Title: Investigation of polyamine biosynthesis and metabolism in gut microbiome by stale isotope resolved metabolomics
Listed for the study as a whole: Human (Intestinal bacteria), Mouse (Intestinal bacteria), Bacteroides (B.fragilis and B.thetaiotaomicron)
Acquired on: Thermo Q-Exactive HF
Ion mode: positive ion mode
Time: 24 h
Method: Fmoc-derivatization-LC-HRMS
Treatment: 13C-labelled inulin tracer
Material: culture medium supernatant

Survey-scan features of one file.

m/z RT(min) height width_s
130.123 4.91 5.3e5 3
147.065 4.92 6.4e5 6
130.155 4.92 5.3e5 12
81.070 4.92 2.1e6 2
91.039 4.93 1.7e6 9
448.342 4.93 2.4e6 5
467.301 4.94 5.5e5 5
85.065 4.95 9.0e5 9
136.021 4.97 1.7e6 2
369.241 4.97 1.7e6 5
102.128 4.97 1.1e6 3
248.139 4.97 9.4e5 5
260.167 4.97 5.3e5 5
259.164 4.97 5.3e5 5
368.238 4.97 5.0e5 6
340.206 4.98 1.3e6 6
130.154 4.98 5.7e5 8
324.183 4.99 7.6e5 6
149.045 4.99 1.1e6 15
262.237 5.00 2.3e6 5
81.070 5.01 2.3e6 7
130.008 5.01 6.8e5 23
286.155 5.01 1.1e6 5
489.314 5.01 6.3e5 5
114.092 5.02 2.7e6 2
279.116 5.03 7.7e5 5
276.162 5.03 7.6e5 6
367.225 5.03 6.5e5 5
321.164 5.04 1.6e6 5
234.206 5.04 7.7e5 5
243.087 5.04 1.8e6 5
241.979 5.05 7.0e5 5
179.118 5.06 1.4e6 5
261.997 5.06 6.8e5 5
120.039 5.06 6.7e5 6
375.155 5.06 6.3e5 5
259.990 5.06 5.6e5 5
80.050 5.07 1.1e6 8
243.986 5.07 9.9e5 5
116.053 5.07 1.8e6 15
108.053 5.08 9.8e5 13
171.157 5.08 5.9e5 6
248.204 5.08 2.1e6 6
107.070 5.08 8.8e5 12
300.248 5.08 7.4e5 6
329.282 5.08 7.4e5 7
266.214 5.08 6.4e5 5
301.251 5.09 2.4e6 6
81.070 5.09 2.4e6 2
101.096 5.09 1.7e6 85
136.021 5.09 1.6e6 2
247.200 5.09 6.4e5 5
430.331 5.10 2.5e6 5
252.072 5.10 2.0e6 7
146.063 5.10 1.4e6 6
102.128 5.10 1.2e6 6
148.070 5.10 9.0e5 5
130.154 5.10 6.7e5 13
136.021 5.11 1.7e6 1
448.341 5.11 1.7e6 5
256.085 5.11 1.4e6 5
83.086 5.11 6.9e5 96
81.070 5.11 2.2e6 2
254.079 5.12 1.5e6 6
85.065 5.12 9.4e5 12
150.077 5.12 7.1e5 6
115.112 5.13 1.1e6 21
87.081 5.13 8.5e5 71
91.039 5.13 1.7e6 10
215.157 5.14 2.7e6 5
102.128 5.14 1.2e6 3
81.070 5.15 2.1e6 4
132.048 5.15 1.5e6 3
118.065 5.15 1.4e6 10
79.055 5.15 1.8e6 56
80.050 5.16 1.1e6 2
132.048 5.17 1.7e6 5
270.149 5.17 1.4e6 5
135.058 5.17 9.0e5 7
238.093 5.17 5.3e5 8
130.123 5.17 4.8e5 3
130.065 5.17 2.1e6 5
115.112 5.17 1.1e6 14
452.231 5.17 6.9e5 5
182.058 5.17 5.4e5 6
303.043 5.17 5.0e5 5
160.079 5.18 8.7e5 8
339.194 5.18 6.4e5 6
114.092 5.19 2.6e6 4
227.175 5.19 7.2e5 7
81.070 5.21 2.3e6 4
130.154 5.21 5.8e5 3
219.057 5.21 6.9e5 8
136.021 5.22 1.8e6 7
276.162 5.23 2.3e6 6
320.152 5.23 9.2e5 6
298.177 5.24 7.1e5 6
205.994 5.25 8.0e5 6
275.159 5.25 7.1e5 5
149.045 5.25 6.3e5 3
